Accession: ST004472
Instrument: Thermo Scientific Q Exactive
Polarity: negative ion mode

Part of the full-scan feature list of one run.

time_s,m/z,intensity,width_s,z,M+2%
1071,96.938,1.9e5,2,-,-
1071,191.102,1.8e5,3,-,-
1071,96.999,1.7e5,2,-,-
1071,141.069,1.5e5,2,-,-
1073,96.939,2.2e5,3,-,-
1073,87.008,2.0e5,2,-,-
1073,140.963,1.9e5,2,-,-
1073,154.947,1.5e5,8,-,-
1074,101.024,2.3e5,4,-,-
1074,141.070,1.8e5,2,-,-
1074,190.933,1.7e5,1,-,-
1075,154.947,1.4e5,1,-,-
1075,195.905,1.2e5,67,-,-
1076,203.023,2.1e5,128,-,-
1076,198.983,2.0e5,113,-,-
1076,254.913,1.4e5,16,-,-
1076,294.993,1.3e5,10,-,-
1076,252.924,1.1e5,19,-,-
1076,174.946,8.5e5,110,-,-
1077,96.939,2.3e5,4,-,-
1077,141.071,1.7e5,3,-,-
1077,140.964,1.7e5,5,-,-
1077,194.905,6.8e5,74,-,-
1077,87.009,2.3e5,6,-,-
1077,76.970,1.8e5,3,-,-
1078,97.000,3.2e5,6,-,-
1078,236.952,2.6e5,79,-,-
1078,134.894,2.0e5,7,-,-
1078,109.040,5.3e5,2,-,-
1078,99.020,4.4e5,2,-,-
1078,98.024,4.1e5,2,1,-
1078,136.051,3.9e5,2,-,-
1078,92.025,3.5e5,3,-,-
1078,134.036,3.0e5,3,-,-
1078,82.030,2.9e5,3,-,-
1078,97.040,2.5e5,2,-,-
1078,125.035,2.5e5,2,-,-
1078,95.025,2.5e5,2,-,-
1078,113.035,2.3e5,3,-,-
1078,96.009,1.9e5,2,-,-
1078,110.036,1.9e5,2,-,-
1078,72.993,1.7e5,6,-,-
1078,86.024,1.7e5,2,-,-
1078,137.035,1.7e5,2,-,-
1078,100.004,1.5e5,2,-,-
1078,145.051,1.4e5,2,-,-
1078,120.056,1.4e5,3,-,-
1078,82.041,1.3e5,2,-,-
1078,114.019,1.3e5,2,-,-
1078,161.046,1.1e5,3,-,-
1078,208.934,1.1e5,2,-,-
1078,130.040,1.0e5,2,-,-
1079,89.024,7.8e5,122,1,-
1079,129.055,4.1e5,6,-,-
1079,111.020,3.8e5,2,1,-
1079,92.975,3.4e5,87,-,-
1079,389.290,2.1e5,2,-,-
1079,143.071,1.7e5,147,-,-
1079,103.040,1.6e5,119,-,-
1079,117.055,1.2e5,4,-,-
1079,122.024,1.1e5,32,-,-
